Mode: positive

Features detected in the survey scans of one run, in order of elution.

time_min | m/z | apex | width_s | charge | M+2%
0.05 | 143.962 | 2.3e1 | 2 | - | -
0.14 | 143.961 | 2.5e1 | 5 | - | -
0.14 | 182.974 | 2.1e1 | 5 | - | -
0.17 | 117.939 | 2.9e1 | 4 | - | -
0.19 | 128.953 | 4.2e1 | 6 | - | -
0.19 | 128.955 | 6.2e1 | 35 | - | -
0.19 | 139.968 | 1.5e1 | 5 | - | -
0.21 | 241.893 | 1.8e1 | 3 | - | -
0.21 | 112.958 | 1.5e1 | 7 | - | -
0.30 | 142.965 | 1.7e1 | 13 | - | -
0.30 | 145.936 | 3.7e1 | 26 | - | -
0.31 | 117.940 | 2.7e1 | 6 | - | -
0.31 | 258.887 | 1.9e1 | 6 | - | -
0.32 | 139.970 | 1.4e1 | 7 | - | -
0.34 | 114.971 | 2.0e1 | 9 | - | -
0.38 | 186.962 | 3.8e1 | 8 | - | -
0.43 | 135.949 | 2.4e1 | 14 | - | -
0.45 | 112.963 | 1.8e1 | 3 | - | -
0.45 | 158.010 | 1.7e1 | 4 | - | -
0.46 | 143.965 | 3.1e1 | 23 | - | -
0.48 | 241.891 | 1.8e1 | 4 | - | -
0.51 | 143.961 | 2.5e1 | 5 | - | -
0.52 | 182.967 | 2.2e1 | 4 | - | -
0.52 | 186.965 | 2.9e1 | 4 | - | -
0.53 | 258.885 | 1.5e1 | 7 | - | -
0.56 | 118.947 | 2.1e1 | 13 | - | -
0.56 | 139.972 | 1.5e1 | 4 | - | -
0.57 | 142.966 | 1.6e1 | 7 | - | -
0.58 | 186.961 | 3.1e1 | 11 | - | -
0.59 | 117.939 | 3.1e1 | 20 | - | -
0.61 | 145.960 | 1.5e1 | 4 | - | -
0.68 | 146.169 | 4.1e1 | 4 | - | -
0.70 | 452.909 | 5.4e1 | 4 | - | -
0.70 | 129.031 | 4.1e1 | 4 | - | -
0.71 | 110.266 | 6.6e1 | 3 | - | -
0.71 | 754.869 | 6.3e1 | 4 | - | -
0.71 | 451.906 | 5.5e1 | 4 | - | -
0.71 | 443.887 | 5.4e1 | 4 | - | -
0.71 | 105.006 | 5.3e1 | 3 | - | -
0.71 | 497.912 | 5.1e1 | 4 | - | -
0.71 | 123.046 | 5.0e1 | 4 | - | -
0.71 | 785.822 | 4.8e1 | 3 | - | -
0.71 | 786.815 | 4.8e1 | 2 | 1 | -
0.71 | 615.871 | 4.8e1 | 3 | - | -
0.71 | 758.843 | 4.3e1 | 3 | - | -
0.71 | 753.864 | 4.2e1 | 3 | - | -
0.71 | 115.992 | 3.8e1 | 4 | - | -
0.71 | 783.829 | 3.7e1 | 4 | - | -
0.71 | 683.834 | 3.4e1 | 2 | - | -
0.71 | 729.850 | 3.0e1 | 3 | - | -
0.71 | 902.795 | 2.5e1 | 3 | - | -
0.71 | 470.917 | 2.5e1 | 3 | - | -
0.71 | 156.017 | 2.4e1 | 5 | - | -
0.71 | 926.816 | 2.3e1 | 4 | - | -
0.71 | 600.816 | 2.2e1 | 5 | - | -
0.71 | 957.804 | 2.0e1 | 4 | - | -
0.71 | 538.890 | 1.9e1 | 4 | - | -
0.71 | 113.016 | 1.8e1 | 4 | - | -
0.71 | 501.889 | 1.8e1 | 4 | - | -
0.71 | 829.798 | 1.6e1 | 3 | - | -
0.71 | 914.317 | 1.5e1 | 3 | - | -
0.71 | 606.871 | 1.5e1 | 3 | - | -
0.71 | 469.930 | 1.5e1 | 4 | - | -
0.71 | 1101.780 | 1.5e1 | 3 | - | -
0.71 | 698.367 | 1.4e1 | 3 | - | -
0.72 | 215.920 | 6.5e1 | 3 | - | -
0.72 | 100.027 | 6.0e1 | 5 | - | -
0.72 | 584.889 | 6.0e1 | 2 | - | -
0.72 | 614.878 | 5.8e1 | 3 | - | -
0.72 | 256.944 | 5.8e1 | 4 | - | -
0.72 | 301.908 | 4.6e1 | 4 | - | -
0.72 | 271.954 | 4.5e1 | 4 | - | -
0.72 | 298.946 | 3.9e1 | 4 | - | -
0.72 | 582.895 | 3.8e1 | 4 | - | -
0.72 | 482.862 | 3.5e1 | 3 | - | -
0.72 | 900.794 | 3.3e1 | 4 | - | -
0.72 | 153.038 | 3.1e1 | 4 | - | -
0.72 | 265.933 | 2.8e1 | 3 | - | -
0.72 | 724.885 | 2.7e1 | 3 | - | -
0.72 | 759.820 | 1.9e1 | 3 | - | -
0.73 | 442.879 | 5.5e1 | 4 | - | -
0.73 | 558.854 | 4.5e1 | 3 | - | -
0.73 | 133.003 | 4.4e1 | 5 | - | -
0.73 | 263.937 | 3.7e1 | 3 | - | -
0.74 | 450.902 | 6.0e1 | 4 | - | -
0.74 | 417.873 | 3.0e1 | 3 | - | -
0.74 | 117.951 | 2.9e1 | 4 | - | -
0.74 | 130.022 | 2.9e1 | 4 | - | -
0.74 | 873.829 | 2.6e1 | 3 | - | -
0.74 | 222.915 | 2.4e1 | 3 | - | -
0.74 | 227.992 | 2.0e1 | 4 | - | -
0.75 | 131.132 | 5.1e1 | 2 | - | -
0.85 | 120.068 | 5.3e1 | 2 | - | -
0.87 | 118.089 | 3.4e1 | 3 | - | -
0.87 | 221.030 | 2.8e1 | 3 | - | -
0.92 | 1049.327 | 6.0e1 | 3 | - | -
0.92 | 109.033 | 5.8e1 | 2 | - | -
0.92 | 134.049 | 4.5e1 | 7 | - | -
0.92 | 351.073 | 3.1e1 | 4 | - | -
0.92 | 1227.391 | 3.0e1 | 3 | - | -
0.92 | 115.041 | 3.0e1 | 4 | - | -
0.93 | 712.199 | 6.3e1 | 4 | 1 | -
0.93 | 696.226 | 5.7e1 | 3 | - | -
0.93 | 217.132 | 5.2e1 | 2 | - | -
0.93 | 1189.438 | 5.2e1 | 3 | - | -
0.93 | 883.252 | 4.3e1 | 3 | - | -
0.93 | 1027.377 | 3.7e1 | 2 | - | -
0.93 | 265.023 | 3.3e1 | 5 | - | -
0.93 | 867.786 | 3.2e1 | 2 | - | -
0.93 | 493.153 | 3.1e1 | 2 | - | -
0.93 | 354.103 | 2.4e1 | 5 | - | -
0.94 | 664.202 | 6.6e1 | 3 | - | -
0.94 | 673.182 | 6.1e1 | 4 | - | -
0.94 | 541.136 | 5.3e1 | 4 | - | -
0.94 | 305.146 | 2.8e1 | 4 | - | -
0.95 | 837.135 | 5.5e1 | 9 | - | -
0.95 | 414.048 | 2.7e1 | 4 | - | -
0.95 | 157.019 | 2.3e1 | 5 | - | -
0.96 | 396.039 | 6.5e1 | 12 | - | -
0.96 | 805.189 | 5.1e1 | 2 | - | -
0.96 | 499.120 | 3.3e1 | 4 | - | -
0.96 | 363.009 | 2.6e1 | 5 | - | -
0.96 | 314.979 | 3.1e1 | 3 | - | -
0.96 | 1223.235 | 2.0e1 | 3 | - | -
0.97 | 859.126 | 5.8e1 | 9 | - | -
0.97 | 519.015 | 2.7e1 | 4 | - | -
0.97 | 514.136 | 1.4e1 | 6 | - | -
0.98 | 623.075 | 5.4e1 | 3 | - | -
0.98 | 607.093 | 2.8e1 | 4 | - | -
0.99 | 105.111 | 1.5e1 | 4 | - | -
1.00 | 476.171 | 3.1e1 | 4 | - | -
1.00 | 576.108 | 2.7e1 | 4 | - | -
1.00 | 836.142 | 2.3e1 | 5 | - | -
1.01 | 143.041 | 1.8e1 | 7 | - | -
1.02 | 486.046 | 1.7e1 | 4 | - | -
1.03 | 276.000 | 4.0e1 | 8 | - | -
1.03 | 836.132 | 2.2e1 | 5 | - | -
1.03 | 264.026 | 1.9e1 | 4 | - | -
1.04 | 495.019 | 4.2e1 | 5 | - | -
1.04 | 433.020 | 1.7e1 | 3 | - | -
1.04 | 497.016 | 1.5e1 | 5 | - | -
1.05 | 495.026 | 4.2e1 | 13 | - | -
1.05 | 231.000 | 1.8e1 | 6 | - | -
1.05 | 307.087 | 1.6e1 | 5 | - | -
1.07 | 275.994 | 4.8e1 | 11 | - | -
1.07 | 494.023 | 2.1e1 | 5 | - | -
1.07 | 128.953 | 1.7e1 | 9 | - | -
1.07 | 130.053 | 3.8e1 | 12 | - | -
1.07 | 363.001 | 1.9e1 | 4 | - | -
1.08 | 463.067 | 2.1e1 | 2 | - | -
1.08 | 335.061 | 1.6e1 | 4 | - | -
1.10 | 205.957 | 3.5e1 | 5 | - | -
1.10 | 189.043 | 1.6e1 | 2 | - | -
1.13 | 277.975 | 6.6e1 | 2 | - | -
1.13 | 348.076 | 1.9e1 | 7 | - | -
1.14 | 247.048 | 5.6e1 | 6 | - | -
1.14 | 322.973 | 3.9e1 | 5 | - | -
1.15 | 184.078 | 1.4e1 | 5 | - | -
1.16 | 205.953 | 3.0e1 | 4 | - | -
1.16 | 321.970 | 2.7e1 | 3 | - | -
1.16 | 261.052 | 2.6e1 | 5 | - | -
1.16 | 134.052 | 1.6e1 | 3 | - | -
1.17 | 397.035 | 1.6e1 | 5 | - | -
1.18 | 306.001 | 1.5e1 | 5 | - | -
1.19 | 543.137 | 4.2e1 | 6 | - | -
1.19 | 363.005 | 3.3e1 | 7 | - | -
1.20 | 325.048 | 4.5e1 | 3 | - | -
1.20 | 139.043 | 1.9e1 | 5 | - | -
1.21 | 130.050 | 2.7e1 | 4 | - | -
1.22 | 276.126 | 5.3e1 | 3 | - | -
1.22 | 189.043 | 1.4e1 | 2 | - | -
1.22 | 114.975 | 1.4e1 | 7 | - | -
1.23 | 276.120 | 4.9e1 | 4 | - | -
1.23 | 147.080 | 1.6e1 | 4 | - | -
1.25 | 165.060 | 1.7e1 | 7 | - | -
1.27 | 275.996 | 2.3e1 | 7 | - | -
1.28 | 277.106 | 6.2e1 | 3 | - | -
1.29 | 514.133 | 2.4e1 | 3 | - | -
1.29 | 128.956 | 2.2e1 | 11 | - | -
1.30 | 145.966 | 1.6e1 | 5 | - | -
1.31 | 119.095 | 1.8e1 | 3 | - | -
1.33 | 152.058 | 3.5e1 | 7 | - | -
1.34 | 124.044 | 2.8e1 | 5 | - | -
1.34 | 437.978 | 3.8e1 | 4 | - | -
1.34 | 158.969 | 2.7e1 | 8 | - | -
1.34 | 438.999 | 2.2e1 | 3 | - | -
1.34 | 215.022 | 2.1e1 | 4 | - | -
1.34 | 589.069 | 1.6e1 | 3 | - | -
1.35 | 129.022 | 5.1e1 | 8 | - | -
1.35 | 113.968 | 2.6e1 | 14 | - | -
1.36 | 157.015 | 2.7e1 | 4 | - | -
1.36 | 111.010 | 2.0e1 | 7 | - | -
1.37 | 365.103 | 1.5e1 | 4 | - | -
1.40 | 141.963 | 4.4e1 | 14 | - | -
1.40 | 129.025 | 3.8e1 | 4 | - | -
1.40 | 143.961 | 2.1e1 | 13 | - | -
1.42 | 104.057 | 2.8e1 | 7 | - | -
1.42 | 314.975 | 1.9e1 | 4 | - | -
1.42 | 435.970 | 1.9e1 | 5 | - | -
1.42 | 246.991 | 1.7e1 | 3 | - | -
1.45 | 128.953 | 2.0e1 | 5 | - | -
1.45 | 189.044 | 1.9e1 | 6 | - | -
1.47 | 320.159 | 1.4e1 | 3 | - | -
1.49 | 222.065 | 6.1e1 | 4 | - | -
1.49 | 143.037 | 5.5e1 | 4 | - | -
1.49 | 461.979 | 3.5e1 | 3 | - | -
1.49 | 123.012 | 2.6e1 | 3 | - | -
1.49 | 182.087 | 1.7e1 | 5 | - | -
1.50 | 141.023 | 5.0e1 | 3 | - | -
1.51 | 189.130 | 2.7e1 | 4 | - | -
1.51 | 248.041 | 2.3e1 | 5 | - | -
1.51 | 157.017 | 6.2e1 | 5 | - | -
1.51 | 230.996 | 4.9e1 | 4 | - | -
1.51 | 263.962 | 4.8e1 | 7 | - | -
1.51 | 147.033 | 3.5e1 | 5 | - | -
1.51 | 287.978 | 3.0e1 | 7 | - | -
1.51 | 187.112 | 2.0e1 | 5 | - | -
1.51 | 682.914 | 1.9e1 | 5 | - | -
1.51 | 683.923 | 1.8e1 | 4 | - | -
1.51 | 433.991 | 1.4e1 | 4 | - | -
1.52 | 215.021 | 6.5e1 | 4 | - | -
1.52 | 338.093 | 5.8e1 | 4 | - | -
1.52 | 175.028 | 3.7e1 | 3 | - | -
1.52 | 335.955 | 3.5e1 | 5 | - | -
1.52 | 406.153 | 3.5e1 | 4 | - | -
1.52 | 291.961 | 2.9e1 | 4 | - | -
1.52 | 568.142 | 2.7e1 | 4 | - | -
1.52 | 391.989 | 2.7e1 | 5 | - | -
1.52 | 363.547 | 1.6e1 | 3 | - | -
1.52 | 589.071 | 1.5e1 | 4 | - | -
1.53 | 673.180 | 4.7e1 | 4 | - | -
1.53 | 201.960 | 4.2e1 | 6 | - | -
1.53 | 158.968 | 1.7e1 | 3 | - | -
1.53 | 451.988 | 1.4e1 | 4 | - | -
1.55 | 229.159 | 6.2e1 | 6 | - | -
1.55 | 348.078 | 2.4e1 | 5 | - | -
1.55 | 188.099 | 2.0e1 | 6 | - | -
1.56 | 113.033 | 1.7e1 | 4 | - | -
1.58 | 346.135 | 1.9e1 | 4 | - | -
1.59 | 381.086 | 1.6e1 | 4 | - | -
1.60 | 170.087 | 2.2e1 | 9 | - | -
1.61 | 130.972 | 3.6e1 | 12 | - | -
1.62 | 130.053 | 5.0e1 | 11 | - | -
1.62 | 127.042 | 1.7e1 | 5 | - | -
1.62 | 128.955 | 3.5e1 | 14 | - | -
1.62 | 228.970 | 3.2e1 | 7 | - | -
1.63 | 143.965 | 2.3e1 | 2 | - | -
1.67 | 182.087 | 3.4e1 | 5 | - | -
1.67 | 202.957 | 1.4e1 | 5 | - | -
1.70 | 158.966 | 5.6e1 | 10 | - | -
1.71 | 121.068 | 1.8e1 | 14 | - | -
1.72 | 117.941 | 1.7e1 | 5 | - | -
1.73 | 124.051 | 2.3e1 | 11 | - | -
1.77 | 145.937 | 1.5e1 | 5 | - | -
1.77 | 117.938 | 1.5e1 | 13 | - | -
1.78 | 348.074 | 2.3e1 | 4 | - | -
1.78 | 186.961 | 1.6e1 | 3 | - | -
1.79 | 113.966 | 3.6e1 | 16 | - | -
1.80 | 130.054 | 6.4e1 | 3 | - | -
1.80 | 313.575 | 2.0e1 | 4 | - | -
1.80 | 539.140 | 1.4e1 | 5 | - | -
1.81 | 644.170 | 4.4e1 | 3 | - | -
1.82 | 143.965 | 1.5e1 | 5 | - | -
1.83 | 113.038 | 5.8e1 | 5 | - | -
1.83 | 159.035 | 1.9e1 | 3 | - | -
1.85 | 113.969 | 3.9e1 | 5 | - | -
1.86 | 205.038 | 4.5e1 | 8 | - | -
1.86 | 189.959 | 3.6e1 | 5 | - | -
1.87 | 355.081 | 5.7e1 | 3 | - | -
1.87 | 290.985 | 3.5e1 | 6 | - | -
1.87 | 217.959 | 3.1e1 | 6 | - | -
1.88 | 666.081 | 5.3e1 | 3 | 1 | -
1.88 | 213.984 | 3.4e1 | 4 | - | -
1.88 | 189.963 | 3.3e1 | 6 | - | -
1.88 | 275.021 | 3.2e1 | 4 | - | -
1.88 | 261.984 | 2.5e1 | 4 | - | -
1.89 | 269.167 | 4.8e1 | 5 | - | -
1.89 | 538.130 | 3.6e1 | 7 | - | -
1.89 | 219.139 | 3.6e1 | 3 | - | -
1.89 | 152.061 | 3.0e1 | 4 | - | -
1.89 | 145.016 | 1.9e1 | 7 | - | -
1.90 | 219.056 | 2.0e1 | 8 | - | -
1.91 | 189.128 | 2.6e1 | 3 | - | -
1.91 | 142.052 | 2.2e1 | 5 | - | -
1.91 | 111.022 | 1.7e1 | 6 | - | -
1.91 | 213.129 | 1.5e1 | 6 | - | -
1.92 | 170.050 | 6.3e1 | 5 | 1 | -
1.92 | 241.160 | 5.9e1 | 8 | - | -
1.92 | 169.015 | 5.4e1 | 4 | - | -
1.93 | 169.018 | 4.4e1 | 5 | - | -
1.94 | 128.953 | 2.8e1 | 6 | - | -
1.94 | 133.108 | 4.4e1 | 4 | - | -
1.95 | 260.167 | 4.2e1 | 3 | - | -
1.96 | 462.265 | 3.1e1 | 3 | - | -
1.98 | 121.068 | 1.7e1 | 4 | - | -
2.00 | 128.956 | 4.7e1 | 12 | - | -
2.00 | 186.964 | 2.1e1 | 7 | - | -
2.00 | 322.092 | 2.0e1 | 5 | - | -
2.00 | 311.125 | 1.8e1 | 3 | - | -
2.02 | 233.156 | 4.5e1 | 4 | - | -
2.02 | 116.073 | 2.7e1 | 5 | - | -
2.03 | 284.105 | 5.4e1 | 4 | - | -
2.04 | 193.131 | 1.7e1 | 4 | - | -
2.06 | 186.081 | 2.2e1 | 3 | - | -
2.11 | 334.165 | 5.7e1 | 5 | - | -
2.11 | 241.158 | 3.4e1 | 5 | - | -
2.12 | 171.033 | 1.9e1 | 3 | - | -
2.12 | 232.986 | 1.7e1 | 3 | - | -
2.13 | 268.108 | 2.7e1 | 4 | - | -
2.13 | 111.022 | 1.6e1 | 6 | - | -
2.14 | 422.124 | 2.6e1 | 4 | - | -
2.15 | 422.118 | 2.5e1 | 4 | - | -
2.15 | 384.027 | 2.1e1 | 3 | - | -
2.16 | 203.143 | 2.6e1 | 3 | - | -
2.18 | 186.959 | 2.1e1 | 10 | - | -
2.20 | 128.959 | 4.2e1 | 4 | - | -
2.20 | 568.149 | 3.2e1 | 4 | - | -
2.20 | 186.963 | 2.7e1 | 6 | - | -
2.20 | 203.087 | 2.6e1 | 4 | - | -
2.23 | 269.118 | 2.9e1 | 3 | - | -
2.23 | 145.934 | 1.6e1 | 4 | - | -
2.25 | 114.976 | 1.9e1 | 7 | - | -
2.26 | 491.213 | 3.4e1 | 3 | - | -
2.26 | 306.050 | 2.0e1 | 5 | - | -
2.26 | 161.088 | 1.5e1 | 3 | - | -
2.29 | 538.133 | 3.7e1 | 3 | - | -
2.29 | 356.016 | 2.3e1 | 3 | - | -
2.30 | 130.971 | 5.7e1 | 50 | - | -
2.30 | 303.144 | 1.9e1 | 3 | - | -
2.32 | 189.129 | 4.7e1 | 4 | - | -
2.32 | 310.179 | 1.7e1 | 6 | - | -
2.33 | 388.223 | 3.2e1 | 3 | - | -
2.33 | 111.023 | 2.5e1 | 14 | - | -
2.34 | 283.135 | 5.3e1 | 3 | - | -
2.34 | 186.962 | 3.5e1 | 8 | - | -
2.35 | 203.056 | 1.9e1 | 6 | - | -
2.36 | 314.182 | 1.6e1 | 4 | - | -
2.38 | 215.145 | 2.5e1 | 4 | - | -
2.38 | 115.967 | 1.8e1 | 6 | - | -
2.39 | 217.158 | 6.5e1 | 2 | - | -
2.39 | 111.989 | 1.4e1 | 7 | - | -
2.42 | 121.089 | 2.0e1 | 4 | - | -
2.42 | 535.132 | 1.8e1 | 3 | - | -
2.44 | 187.065 | 3.1e1 | 4 | - | -
2.44 | 169.054 | 4.7e1 | 4 | - | -
2.45 | 141.964 | 5.5e1 | 11 | - | -
2.45 | 215.143 | 1.7e1 | 4 | - | -
2.47 | 128.954 | 5.9e1 | 17 | - | -
2.47 | 186.965 | 3.1e1 | 7 | - | -
2.48 | 145.937 | 1.5e1 | 4 | - | -
2.50 | 116.075 | 1.5e1 | 3 | - | -
2.50 | 191.977 | 1.4e1 | 3 | - | -
2.51 | 189.964 | 5.4e1 | 3 | - | -
2.51 | 171.029 | 3.0e1 | 4 | - | -
2.51 | 113.004 | 1.9e1 | 2 | - | -
2.55 | 103.055 | 5.0e1 | 3 | - | -
2.55 | 107.054 | 3.0e1 | 4 | - | -
2.55 | 338.108 | 2.1e1 | 5 | - | -
2.56 | 452.171 | 2.4e1 | 7 | - | -
2.56 | 745.374 | 2.1e1 | 6 | - | -
2.57 | 452.177 | 2.3e1 | 4 | - | -
2.57 | 143.964 | 1.9e1 | 3 | - | -
2.58 | 114.973 | 1.8e1 | 10 | - | -
2.58 | 111.989 | 1.5e1 | 2 | - | -
2.59 | 158.010 | 2.3e1 | 3 | - | -
2.59 | 145.937 | 2.1e1 | 8 | - | -
2.60 | 434.165 | 6.2e1 | 5 | 1 | 16
2.60 | 344.090 | 2.5e1 | 3 | - | -
2.60 | 338.104 | 2.9e1 | 2 | - | -
2.61 | 186.960 | 3.1e1 | 12 | - | -
2.64 | 422.162 | 2.6e1 | 3 | - | -
2.66 | 203.142 | 5.8e1 | 2 | - | -
2.66 | 155.036 | 3.8e1 | 4 | - | -
2.66 | 158.011 | 2.0e1 | 4 | - | -
2.66 | 157.137 | 1.8e1 | 4 | - | -
2.66 | 117.104 | 1.5e1 | 3 | - | -
2.66 | 128.953 | 4.1e1 | 5 | - | -
2.66 | 171.070 | 3.0e1 | 2 | - | -
2.66 | 195.125 | 2.7e1 | 4 | - | -
2.70 | 242.105 | 3.8e1 | 3 | - | -
2.71 | 404.155 | 6.1e1 | 5 | - | -
2.71 | 111.984 | 1.8e1 | 8 | - | -
2.71 | 308.096 | 6.0e1 | 4 | - | -
2.73 | 173.135 | 3.4e1 | 3 | - | -
2.73 | 158.008 | 1.6e1 | 4 | - | -
2.74 | 279.139 | 4.2e1 | 3 | - | -
2.74 | 112.963 | 1.5e1 | 6 | - | -
2.77 | 229.125 | 1.7e1 | 2 | - | -
2.77 | 308.097 | 5.4e1 | 3 | - | -
2.78 | 322.223 | 3.3e1 | 4 | - | -
2.78 | 143.965 | 1.5e1 | 3 | - | -
2.79 | 260.166 | 3.3e1 | 3 | - | -
2.80 | 128.955 | 6.0e1 | 65 | - | -
2.85 | 132.107 | 2.9e1 | 3 | - | -
2.85 | 111.987 | 1.4e1 | 5 | - | -
2.86 | 259.052 | 2.3e1 | 3 | - | -
2.87 | 281.103 | 3.3e1 | 2 | - | -
2.88 | 189.127 | 3.7e1 | 3 | - | -
2.88 | 141.965 | 3.8e1 | 7 | - | -
2.89 | 130.971 | 5.7e1 | 12 | - | -
